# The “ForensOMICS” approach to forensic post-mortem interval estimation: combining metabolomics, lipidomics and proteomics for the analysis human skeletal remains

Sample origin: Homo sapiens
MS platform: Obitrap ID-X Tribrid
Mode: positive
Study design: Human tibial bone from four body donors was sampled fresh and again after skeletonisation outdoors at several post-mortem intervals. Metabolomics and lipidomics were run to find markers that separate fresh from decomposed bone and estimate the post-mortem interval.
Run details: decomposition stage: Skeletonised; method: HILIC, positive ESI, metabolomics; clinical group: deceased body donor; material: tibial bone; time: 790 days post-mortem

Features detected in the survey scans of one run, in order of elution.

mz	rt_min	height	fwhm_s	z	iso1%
583.7427	3.00	4.8e4	6	-	-
401.2422	3.01	5.8e4	7	-	-
462.2902	3.01	5.7e4	3	-	-
669.7537	3.02	2.2e5	5	3	85
684.4286	3.02	1.2e5	9	3	96
973.6015	3.02	9.8e4	10	2	90
699.1039	3.02	7.6e4	5	3	89
143.0810	3.02	6.5e4	5	-	-
343.1371	3.02	6.2e4	5	-	-
418.2644	3.02	5.8e4	3	-	-
284.1233	3.02	5.6e4	15	-	-
146.0936	3.02	5.5e4	2	-	-
406.2055	3.03	8.4e4	5	-	-
301.1497	3.03	6.3e4	7	-	-
517.8301	3.03	5.8e4	4	-	-
518.0809	3.03	5.3e4	8	-	-
334.2367	3.03	5.3e4	4	-	-
703.5729	3.04	1.6e5	4	1	38
243.1695	3.04	1.5e5	5	-	-
420.2213	3.04	1.2e5	5	-	-
156.1127	3.04	1.1e5	5	-	-
398.2393	3.04	9.9e4	7	-	-
323.1316	3.04	8.5e4	4	-	-
170.0918	3.04	6.1e4	4	-	-
529.0876	3.04	5.9e4	5	-	-
443.3393	3.04	5.3e4	5	-	-
528.8362	3.04	5.3e4	4	-	-
449.2000	3.04	4.6e4	8	-	-
539.8430	3.04	4.6e4	5	-	-
384.2238	3.05	8.4e4	9	-	-
425.3105	3.05	5.2e4	15	-	-
337.1860	3.05	5.1e4	6	-	-
280.0959	3.05	5.1e4	7	-	-
201.1380	3.07	3.5e5	4	1	14
340.2589	3.07	1.7e5	5	-	-
355.1970	3.07	1.2e5	5	-	-
346.2765	3.07	5.2e4	82	-	-
245.1488	3.09	2.6e5	6	-	-
449.2386	3.09	1.1e5	4	-	-
394.2057	3.09	1.1e5	5	-	-
372.2237	3.09	1.1e5	5	-	-
296.1231	3.09	6.6e4	7	-	-
399.0625	3.09	5.9e4	2	-	-
443.2971	3.09	5.6e4	4	-	-
550.8494	3.09	4.9e4	6	-	-
154.0970	3.10	2.5e5	3	-	-
328.1857	3.10	1.1e5	5	-	-
383.2402	3.10	8.8e4	3	-	-
423.1844	3.10	7.1e4	5	-	-
229.1176	3.10	7.0e4	15	-	-
258.1441	3.10	6.9e4	8	-	-
339.2020	3.10	6.8e4	5	-	-
272.1597	3.10	6.6e4	5	-	-
357.2121	3.10	5.5e4	11	-	-
417.2817	3.10	5.2e4	3	-	-
350.1684	3.10	4.7e4	4	-	-
300.1545	3.10	3.0e5	4	-	-
399.2233	3.10	2.7e5	4	1	14
427.2179	3.10	2.6e5	5	-	-
296.1596	3.10	2.5e5	4	-	-
270.1441	3.10	2.3e5	5	-	-
622.3623	3.10	2.2e5	4	1	34
288.1910	3.10	2.1e5	3	-	-
421.2053	3.10	1.8e5	3	-	-
313.1859	3.10	1.6e5	5	-	-
136.1116	3.10	1.5e5	5	-	-
472.2755	3.10	1.5e5	5	1	21
367.1973	3.10	1.5e5	9	-	-
444.2807	3.10	1.4e5	5	-	-
710.4148	3.10	1.3e5	5	-	-
401.2025	3.10	1.2e5	6	-	-
358.2443	3.10	9.7e4	4	-	-
140.0702	3.10	9.6e4	6	-	-
287.1706	3.10	9.6e4	6	-	-
268.1648	3.10	8.7e4	5	-	-
322.1381	3.10	8.6e4	5	-	-
714.1143	3.10	8.4e4	4	-	-
754.4409	3.10	8.3e4	3	-	-
371.2399	3.10	8.2e4	7	-	-
321.1545	3.10	7.5e4	5	-	-
173.0916	3.10	6.4e4	5	-	-
478.2284	3.10	6.2e4	3	-	-
180.1013	3.10	6.2e4	13	-	-
269.1124	3.10	5.8e4	3	-	-
541.2965	3.10	5.7e4	2	-	-
381.2130	3.10	5.7e4	15	-	-
373.2446	3.10	5.3e4	5	-	-
387.2236	3.10	5.2e4	7	-	-
127.1226	3.10	4.7e4	4	-	-
326.1701	3.10	4.7e4	12	-	-
612.4243	3.10	4.6e4	8	-	-
335.1683	3.11	2.1e5	4	-	-
529.2230	3.11	1.8e5	4	-	-
309.1526	3.11	1.7e5	5	-	-
265.1152	3.11	1.5e5	5	-	-
336.1521	3.11	1.2e5	8	-	-
273.0837	3.11	1.1e5	3	-	-
310.1375	3.11	9.5e4	8	-	-
112.0753	3.11	7.7e4	5	-	-
230.1493	3.11	6.5e4	3	-	-
332.2286	3.11	6.0e4	3	-	-
287.0969	3.11	5.3e4	6	-	-
345.2126	3.11	5.2e4	4	-	-
312.1908	3.11	4.7e4	5	-	-
578.3366	3.12	2.5e5	5	1	28
666.3888	3.12	1.6e5	5	1	28
464.3725	3.12	1.3e5	3	-	-
284.1596	3.12	1.0e5	9	-	-
408.2512	3.12	9.7e4	6	-	-
273.1550	3.12	8.9e4	2	-	-
771.3485	3.12	8.4e4	3	-	-
597.7493	3.12	6.4e4	13	-	-
149.0705	3.12	6.2e4	5	-	-
110.0596	3.12	6.2e4	4	-	-
430.7653	3.12	6.0e4	5	-	-
458.2601	3.12	5.8e4	11	-	-
120.0804	3.12	5.2e4	6	-	-
184.1075	3.13	1.5e5	3	-	-
185.0915	3.13	1.5e5	3	-	-
192.1377	3.13	1.4e5	5	-	-
173.4621	3.13	1.3e5	3	-	-
202.1181	3.13	1.2e5	3	-	-
419.3151	3.13	1.1e5	5	-	-
321.0748	3.13	1.1e5	7	-	-
157.0967	3.13	9.0e4	5	-	-
405.2378	3.13	8.5e4	5	-	-
247.1758	3.13	8.1e4	4	-	-
269.1237	3.13	8.0e4	3	-	-
158.0807	3.13	6.7e4	6	-	-
231.0969	3.13	5.6e4	4	-	-
269.1595	3.13	5.6e4	9	-	-
372.0752	3.13	5.3e4	6	-	-
299.1706	3.14	1.9e5	5	-	-
115.0862	3.14	1.9e5	3	-	-
100.0753	3.14	6.5e4	7	-	-
265.1287	3.14	6.3e4	5	-	-
142.0494	3.14	5.4e4	3	-	-
168.0650	3.14	5.4e4	3	-	-
173.4597	3.15	1.6e5	2	-	-
350.0929	3.15	9.3e4	7	-	-
383.2285	3.15	8.3e4	5	-	-
201.9751	3.15	8.1e4	7	-	-
474.7916	3.15	5.6e4	6	-	-
287.1106	3.15	5.4e4	4	-	-
324.1157	3.17	2.5e5	5	-	-
314.1702	3.17	2.4e5	9	-	-
347.1919	3.17	1.7e5	5	-	-
359.2283	3.17	1.2e5	5	-	-
452.2771	3.17	9.7e4	6	2	42
213.1703	3.17	6.3e4	3	-	-
270.1077	3.17	4.6e4	6	-	-
430.2642	3.18	1.6e5	9	-	-
474.2899	3.18	1.1e5	8	-	-
496.3032	3.18	1.1e5	6	2	41
239.1382	3.18	1.0e5	5	-	-
211.1434	3.18	9.5e4	6	-	-
240.1335	3.18	9.1e4	7	-	-
708.5099	3.18	8.7e4	23	-	-
373.1389	3.18	7.0e4	5	-	-
641.5373	3.18	5.6e4	18	-	-
113.0705	3.18	5.3e4	6	-	-
360.1872	3.18	5.1e4	5	-	-
286.1752	3.18	4.9e4	5	-	-
464.2985	3.18	4.9e4	14	-	-
584.4717	3.18	4.9e4	13	-	-
651.7882	3.18	4.7e4	6	-	-
537.5340	3.18	4.6e4	4	-	-
665.7952	3.19	4.7e4	5	-	-
128.0702	3.20	1.3e5	6	-	-
518.3158	3.20	1.0e5	6	2	32
386.2385	3.21	1.4e5	5	-	-
407.1891	3.21	1.2e5	7	-	-
288.1545	3.21	1.1e5	11	-	-
386.2031	3.21	1.1e5	3	-	-
923.6359	3.21	6.6e4	17	1	43
327.1654	3.21	6.3e4	12	-	-
564.0704	3.21	5.1e4	14	-	-
328.1494	3.22	2.1e5	4	1	13
410.1704	3.22	1.9e5	5	1	28
350.1317	3.22	1.2e5	5	-	-
438.2341	3.22	4.8e4	15	-	-
341.1805	3.23	1.6e5	7	-	-
352.2314	3.23	1.5e5	5	-	-
270.2168	3.23	1.1e5	5	-	-
295.1756	3.23	9.7e4	7	-	-
227.2111	3.23	8.0e4	4	-	-
540.3288	3.23	7.9e4	6	2	45
128.1430	3.24	3.4e5	4	-	-
385.2076	3.24	1.9e5	7	-	-
363.1623	3.24	1.5e5	4	-	-
562.3420	3.24	5.3e4	10	2	68
183.1122	3.24	5.2e4	5	-	-
655.4130	3.24	4.9e4	8	-	-
228.1336	3.25	3.2e5	5	1	14
381.1762	3.25	5.1e4	5	-	-
229.1540	3.26	3.3e5	5	1	11
211.1071	3.26	2.4e5	5	-	-
564.2650	3.26	9.3e4	6	-	-
463.2268	3.26	4.9e4	3	-	-
250.1155	3.27	2.6e5	5	1	11
